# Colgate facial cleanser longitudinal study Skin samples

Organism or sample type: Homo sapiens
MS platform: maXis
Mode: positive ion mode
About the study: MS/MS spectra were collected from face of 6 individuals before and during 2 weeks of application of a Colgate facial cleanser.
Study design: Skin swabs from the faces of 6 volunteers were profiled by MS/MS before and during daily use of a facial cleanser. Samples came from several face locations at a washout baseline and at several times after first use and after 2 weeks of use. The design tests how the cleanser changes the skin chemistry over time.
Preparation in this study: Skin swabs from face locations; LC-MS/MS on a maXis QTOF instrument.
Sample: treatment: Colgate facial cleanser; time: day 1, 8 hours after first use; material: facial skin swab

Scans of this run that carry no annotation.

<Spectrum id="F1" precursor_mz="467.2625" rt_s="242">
<mzs>467.2619 251.1242 465.2474 223.0942 203.0193 293.1254 351.1727 166.0903 151.0329 182.1164 177.0513 234.1119 450.2588 449.2824 141.0710 353.1489 447.2213 123.0430 316.1602 449.2420 139.0532 208.1761</mzs>
<intensities>100.0 82.5 58.3 19.4 17.5 16.8 16.8 16.6 15.4 15.4 15.2 14.7 14.7 14.3 14.1 12.6 12.2 11.8 11.8 11.8 11.6 11.6</intensities>
</Spectrum>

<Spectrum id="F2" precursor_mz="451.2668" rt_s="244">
<mzs>451.2643 335.1862 393.2283 449.2584 449.3017 349.1968 233.0679 309.1675 167.0650 175.0894 446.2484 297.1212 331.1717 105.0704 262.1638 155.0958 310.1271 133.0904 245.1327 253.1563 135.0858 307.2258</mzs>
<intensities>100.0 34.2 22.6 19.2 18.4 13.4 9.8 9.4 8.9 8.9 8.7 7.6 7.6 7.5 7.5 7.3 7.1 6.9 6.8 6.6 6.5 6.4</intensities>
</Spectrum>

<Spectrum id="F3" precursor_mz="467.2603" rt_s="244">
<mzs>467.2644 251.1205 465.2474 208.1430 101.0597 351.1897 233.1141 449.2623 177.0916 156.0266 309.1541 102.0637 203.0597 325.1887 121.0591 133.0914 297.0875 269.1426 431.2329 184.0688 191.1055 449.2917</mzs>
<intensities>100.0 80.5 48.9 24.6 23.8 23.2 21.6 20.5 20.3 20.0 20.0 19.2 17.8 17.8 17.6 17.0 16.8 16.5 16.5 16.2 16.2 16.2</intensities>
</Spectrum>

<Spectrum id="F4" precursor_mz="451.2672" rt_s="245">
<mzs>451.2693 335.1852 449.2477 309.1740 307.1183 177.1136 433.2499 265.1072 393.2203 209.0719 291.1631 335.1491 249.1418 319.1559 189.1342 213.1538 243.1280 288.0506 434.2632 449.2982 199.1299 246.1454</mzs>
<intensities>100.0 39.8 27.3 12.2 11.9 11.0 10.3 10.1 10.1 9.6 9.4 9.4 8.2 8.1 8.0 8.0 8.0 7.9 7.5 7.4 7.2 7.1</intensities>
</Spectrum>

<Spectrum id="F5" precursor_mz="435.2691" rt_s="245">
<mzs>435.2675 433.2516 215.1344 107.0452 216.1285 433.2173 319.2079 209.0773 163.0727 197.1303 293.1774 155.0919 335.1790 344.1632 388.2599 190.0522 399.2128 151.0718 246.1426 227.1278 305.1512 141.1584</mzs>
<intensities>100.0 11.8 9.2 6.8 5.8 5.4 5.2 5.0 4.8 4.8 4.8 4.7 4.6 4.6 4.5 4.3 4.0 3.9 3.9 3.8 3.8 3.7</intensities>
</Spectrum>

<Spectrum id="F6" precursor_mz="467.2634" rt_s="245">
<mzs>467.2683 251.1174 261.1231 177.1092 451.2916 284.1403 117.0579 465.2344 163.1500 241.1021 266.1562 233.1227 429.3020 262.1140 144.0727 349.1874 121.0977 450.2921 443.2915 291.1640 165.0957 203.1794</mzs>
<intensities>100.0 77.0 44.1 41.0 38.3 37.5 35.5 34.4 34.0 34.0 32.8 32.0 30.9 30.5 29.3 29.3 28.9 28.5 28.1 27.7 27.3 25.8</intensities>
</Spectrum>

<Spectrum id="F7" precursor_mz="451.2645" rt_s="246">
<mzs>451.2664 251.1261 335.1855 309.1702 393.2278 449.2495 449.2100 265.1380 293.1706 225.0938 355.1456 438.1423 205.1093 377.1874 267.1633 417.1891 195.1087 391.0730 213.1479 392.2075 249.1441 310.1875</mzs>
<intensities>100.0 17.1 15.1 13.3 11.4 9.5 9.3 9.0 9.0 7.5 7.3 7.3 7.1 6.8 6.7 6.6 6.5 6.4 6.2 6.2 6.1 6.0</intensities>
</Spectrum>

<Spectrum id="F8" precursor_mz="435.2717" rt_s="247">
<mzs>435.2724 433.2130 261.1022 232.1158 433.2500 89.0585 207.0658 107.0829 373.2376 225.0348 235.1301 251.1232 360.1067 215.1244 179.0235 183.0534 384.0552 99.0772 319.1444 377.1969 260.0928 392.2410</mzs>
<intensities>100.0 13.5 9.5 9.2 7.5 7.4 7.0 6.3 6.3 6.2 6.2 6.2 6.1 6.0 5.6 5.5 5.5 5.3 5.3 5.2 5.1 5.1</intensities>
</Spectrum>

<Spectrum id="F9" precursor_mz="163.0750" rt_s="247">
<mzs>163.0767 131.0475 105.0307 105.2093</mzs>
<intensities>100.0 17.1 11.4 3.6</intensities>
</Spectrum>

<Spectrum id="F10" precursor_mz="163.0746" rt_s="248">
<mzs>163.0739 105.0372</mzs>
<intensities>100.0 18.3</intensities>
</Spectrum>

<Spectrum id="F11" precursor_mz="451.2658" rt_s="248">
<mzs>451.2629 251.1252 155.0707 449.2472 449.2987 239.1510 185.1098 196.1370 336.1905 184.0764 448.2401 297.1664 177.1216 309.1828 386.1607 433.2517 309.1333 177.1439 159.1131 107.0536 419.2330 271.1727</mzs>
<intensities>100.0 25.5 22.3 21.3 20.5 18.6 17.7 16.7 16.1 14.8 14.8 14.2 14.0 13.8 13.8 13.6 13.1 12.5 12.3 12.1 12.1 11.9</intensities>
</Spectrum>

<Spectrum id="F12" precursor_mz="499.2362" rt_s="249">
<mzs>177.1134 133.0858 89.0598 262.1179 261.1132 146.0949 230.1436 190.1188 131.0688 90.0621 221.1403 358.1715 195.7672 497.2263 497.1392 245.1385 159.1122 188.1024 199.1003 259.1568 181.0441 463.3223</mzs>
<intensities>100.0 92.2 74.6 51.3 48.3 47.2 42.8 35.4 35.1 29.2 28.4 28.4 28.1 28.1 27.3 26.9 24.7 24.7 24.4 23.6 22.1 21.8</intensities>
</Spectrum>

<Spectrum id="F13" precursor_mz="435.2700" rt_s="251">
<mzs>435.2699 433.2655 433.2224 167.0719 356.1888 291.1956 335.1901 383.2777 414.1298 246.1245 90.0581 377.1649 175.1008 109.1031 379.2021 225.0819 289.1001 365.2144 381.2179 209.0824 193.0770 205.1165</mzs>
<intensities>100.0 12.1 10.2 9.6 8.6 8.3 8.0 7.9 6.7 6.6 6.5 6.2 6.0 5.4 5.4 5.2 5.0 4.9 4.9 4.8 4.7 4.7</intensities>
</Spectrum>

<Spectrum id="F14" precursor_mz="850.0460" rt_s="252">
<mzs>808.0048 850.0523 808.9929 319.9276 353.2302 523.9557 451.9568 261.1540 683.3895 675.9853 452.9515 153.0481 155.0905 543.2482 207.0656 180.1065 238.1659 359.2339 521.2972 337.1923 245.1576 563.9761</mzs>
<intensities>100.0 29.2 23.8 13.5 13.1 12.5 11.7 11.5 11.2 11.0 10.1 10.0 9.4 9.4 9.1 9.0 8.8 8.8 8.5 8.4 8.3 8.3</intensities>
</Spectrum>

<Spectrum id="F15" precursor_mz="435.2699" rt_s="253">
<mzs>435.2742 433.2542 209.0796 433.2154 417.2664 205.0940 107.0710 227.0815 319.2311 291.1906 226.1185 108.0867 181.0497 354.1470 237.1101 317.1693 293.1356 233.1140 378.1642 379.1750 191.0694 191.0959</mzs>
<intensities>100.0 9.1 7.4 6.8 6.7 6.2 6.1 5.9 5.6 4.9 4.8 4.7 4.7 4.7 4.6 4.3 4.0 4.0 4.0 4.0 3.8 3.8</intensities>
</Spectrum>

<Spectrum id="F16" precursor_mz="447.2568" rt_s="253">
<mzs>447.2565 146.1175 127.1124 445.2339 445.2881 133.0958 401.1807 275.1218 203.1282 245.1366 303.0672 143.1107 173.1356 118.0833 293.0963 385.1056 386.0944 331.1693 389.1274 179.0768 431.1665 177.1252</mzs>
<intensities>100.0 1.9 1.9 1.7 1.5 1.4 1.2 1.1 1.1 1.1 1.1 1.1 1.1 1.0 1.0 1.0 1.0 0.9 0.9 0.9 0.9 0.9</intensities>
</Spectrum>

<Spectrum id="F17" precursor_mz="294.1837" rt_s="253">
<mzs>294.1877 233.1321 91.0532 237.2166 121.1027 213.1330 120.0863 95.0838 206.1074 246.1541 191.0853 165.1250 257.1489 190.0871 275.2117 155.1051 111.1171 277.2503 171.1184 173.1346 277.2212 277.1736</mzs>
<intensities>100.0 48.2 40.1 28.9 21.0 20.2 19.9 18.8 18.8 18.0 16.6 16.3 15.3 15.0 15.0 14.7 14.4 14.4 14.2 13.4 12.3 11.2</intensities>
</Spectrum>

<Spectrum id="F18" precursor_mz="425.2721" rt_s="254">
<mzs>143.1065 144.1094 89.0609 423.2401 265.0717 339.1529 269.0883 176.1374 267.0576 211.1223 153.0926 239.1671 331.2173 391.2162 279.0921 324.2502 406.2639 208.0646 115.0634 133.0838 177.1126 201.1199</mzs>
<intensities>100.0 18.6 15.8 12.4 11.7 10.9 10.6 9.6 9.5 9.4 8.7 8.5 8.3 8.3 8.0 8.0 8.0 7.7 7.3 7.3 7.0 6.6</intensities>
</Spectrum>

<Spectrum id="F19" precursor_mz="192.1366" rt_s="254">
<mzs>192.1358 100.0744 121.0665 91.0530</mzs>
<intensities>100.0 16.1 13.0 9.7</intensities>
</Spectrum>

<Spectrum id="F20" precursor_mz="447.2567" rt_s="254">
<mzs>447.2601 427.2354 445.1889 194.0766 445.2576 185.0866 299.1979 250.1326 119.0902 132.1018 226.1685 445.2895 91.0564 177.1068 208.0791 411.2433 99.0443 253.1385 139.0721 411.3258 233.0766 311.1814</mzs>
<intensities>100.0 6.3 5.7 5.3 5.0 4.3 4.3 4.1 3.9 3.9 3.9 3.7 3.5 3.5 3.5 3.3 3.2 3.1 2.9 2.9 2.8 2.8</intensities>
</Spectrum>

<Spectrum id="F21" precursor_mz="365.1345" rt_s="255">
<mzs>365.1365 363.2471 167.0658 153.0922 196.1750 93.0692 163.1053 219.0614 319.1915 125.1361 281.1418 350.2085 249.1456 277.1015 349.1803 345.2088 363.2036 200.1371 123.0442 243.0664 363.3041 279.1897</mzs>
<intensities>100.0 14.6 13.1 11.7 11.1 10.9 10.9 10.6 9.8 8.8 8.8 8.4 8.3 8.3 8.3 7.8 7.4 6.9 6.5 6.0 5.7 4.9</intensities>
</Spectrum>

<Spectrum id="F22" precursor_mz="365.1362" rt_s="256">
<mzs>365.1338 363.1799 167.0717 135.1218 125.0946 205.0820 309.1695 363.1537 141.0937 323.2332 343.1890 283.0925 243.0973 241.1578 291.2034 302.1148 195.1260 307.1795 167.1357 230.0925 345.1367 137.0981</mzs>
<intensities>100.0 40.1 33.4 26.5 19.6 17.2 17.0 16.4 15.6 15.6 15.6 15.1 14.3 14.1 13.8 13.8 13.5 13.5 13.0 12.7 12.2 10.3</intensities>
</Spectrum>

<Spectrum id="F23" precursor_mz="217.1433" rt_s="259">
<mzs>217.1411 199.1323 125.0968 153.0904 97.1002 189.1174 171.1028 135.0790 107.0851 171.1353 160.1158 95.0861 126.0995 200.0970</mzs>
<intensities>100.0 16.6 15.7 12.3 8.4 7.3 6.4 6.1 5.3 3.3 2.9 2.8 2.6 1.6</intensities>
</Spectrum>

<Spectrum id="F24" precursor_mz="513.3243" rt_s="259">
<mzs>143.1059 133.0861 144.1066 513.3242 89.0610 177.1140 127.1119 83.0474 451.2923 381.2640 93.0693 233.1189 322.2221 333.1320 134.0875 99.0448 405.1091 400.2684 229.1211 299.1247 229.1049 87.0469</mzs>
<intensities>100.0 25.0 13.3 11.7 10.7 6.5 5.5 5.2 4.1 3.9 3.8 3.8 3.8 3.8 3.8 3.7 3.5 3.3 3.3 3.2 3.1 3.1</intensities>
</Spectrum>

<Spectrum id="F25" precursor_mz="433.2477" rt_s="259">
<mzs>193.1198 159.1160 163.1206 415.2488 206.1012 225.1057 357.1951 431.1949 103.0604 122.0770 296.0576 231.1209 431.2391 313.1679 137.0586 134.0855 178.1263 333.1683 355.1781 263.0704 331.0164 390.1982</mzs>
<intensities>100.0 83.6 76.4 74.5 73.6 71.8 68.2 65.5 64.5 59.1 59.1 57.3 55.4 49.1 48.2 46.4 45.4 44.6 43.6 41.8 41.8 38.2</intensities>
</Spectrum>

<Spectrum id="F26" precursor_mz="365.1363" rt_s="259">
<mzs>365.1344 167.0692 363.2248 331.1759 179.1067 113.0576 325.0481 314.0963 363.2710 207.1332 245.1613 347.2080 307.1060 325.1655 307.1811 244.1911 235.1340 346.1515 351.1414 305.2217 333.8324 243.0889</mzs>
<intensities>100.0 22.7 15.3 11.2 9.5 8.5 7.9 7.7 7.5 7.3 7.0 7.0 6.7 6.7 6.4 5.8 4.8 4.5 4.5 2.9 2.9 2.6</intensities>
</Spectrum>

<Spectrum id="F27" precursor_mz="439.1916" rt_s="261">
<mzs>439.1935 183.1062 228.1246 267.1528 199.1469 361.2054 145.0951 187.1504 306.2105 436.2733 277.1840 295.1454 377.1460 306.1822 344.2686 393.1328 323.2264 437.2912 209.0730 177.0974 437.3159 203.0615</mzs>
<intensities>100.0 43.4 28.0 22.1 21.9 21.6 21.3 21.3 20.7 19.6 19.0 18.5 18.2 17.9 17.9 17.4 16.8 16.8 16.2 16.0 15.7 15.4</intensities>
</Spectrum>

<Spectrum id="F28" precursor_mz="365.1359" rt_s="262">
<mzs>365.1353 167.0741 148.1145 261.0442 189.1249 363.2161 159.1182 221.1150 243.0993 269.2150 157.1013 341.0227 363.2467 117.0556 322.2440 227.1764 273.2009 347.2365 301.1252 299.0901 347.1625 346.1512</mzs>
<intensities>100.0 31.6 19.1 17.9 14.8 13.9 13.1 12.1 11.9 10.8 10.4 10.4 10.4 10.2 10.0 9.8 9.6 9.4 8.5 8.1 7.7 7.3</intensities>
</Spectrum>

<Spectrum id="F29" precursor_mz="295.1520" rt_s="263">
<mzs>295.1488 277.2130 293.1726 247.0942 151.0793 157.1270 235.1287 199.0892 220.2146 195.0734 161.0943 219.2099 161.1342 203.1750 209.1589 183.1014 219.1696 161.1137 273.0782</mzs>
<intensities>100.0 21.2 14.4 14.1 11.1 10.9 10.9 9.7 9.5 8.9 8.4 8.3 8.1 7.8 7.8 6.5 5.8 5.5 4.3</intensities>
</Spectrum>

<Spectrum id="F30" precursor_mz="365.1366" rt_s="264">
<mzs>365.1345 167.0702 233.1748 349.1984 363.2188 330.1918 319.1330 339.2113 333.1472 251.1385 177.1234 347.3232 363.1754 279.0164 323.1484 283.1737 312.1806 297.1678 345.2060 123.0411 346.1638 347.1838</mzs>
<intensities>100.0 26.7 16.2 13.0 12.8 11.7 10.4 10.3 9.9 9.6 9.4 9.2 9.2 9.0 8.8 8.6 8.6 8.1 7.9 7.6 7.6 7.0</intensities>
</Spectrum>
